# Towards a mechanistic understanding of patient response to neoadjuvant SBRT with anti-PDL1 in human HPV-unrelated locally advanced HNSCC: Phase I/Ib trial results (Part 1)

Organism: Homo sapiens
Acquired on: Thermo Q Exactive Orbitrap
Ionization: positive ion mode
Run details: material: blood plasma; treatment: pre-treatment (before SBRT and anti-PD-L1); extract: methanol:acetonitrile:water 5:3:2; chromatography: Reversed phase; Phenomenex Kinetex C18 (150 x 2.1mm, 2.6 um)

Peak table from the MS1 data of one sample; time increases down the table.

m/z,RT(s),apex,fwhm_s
255.232,113,8.0e4,9
223.169,113,7.9e4,5
298.082,113,6.3e4,4
121.101,113,6.3e4,5
212.201,113,6.3e4,4
122.097,113,6.1e4,5
197.117,113,5.3e4,7
358.258,113,5.0e4,3
656.225,114,1.4e5,5
585.270,114,1.3e5,3
508.376,114,1.1e5,5
788.429,114,9.8e4,5
199.180,114,8.6e4,7
810.410,114,7.9e4,6
279.033,114,2.1e5,3
292.065,114,1.8e5,3
82.638,114,1.5e5,2
158.976,114,1.2e5,3
294.062,114,1.1e5,3
171.076,114,1.1e5,9
98.080,114,7.2e4,9
338.232,114,7.2e4,3
139.112,114,6.6e4,6
185.116,114,6.1e4,4
129.070,114,1.8e5,3
223.988,114,1.6e5,10
336.063,114,1.5e5,3
107.071,114,1.1e5,3
367.991,114,8.3e4,6
167.998,114,6.8e4,6
140.071,114,6.2e4,6
123.117,114,5.9e4,8
274.183,114,5.9e4,2
207.159,114,5.3e4,3
94.066,114,4.8e4,3
225.185,114,4.6e4,3
178.991,114,4.6e4,4
212.164,115,9.9e4,3
389.122,115,9.0e4,3
111.081,115,7.3e4,4
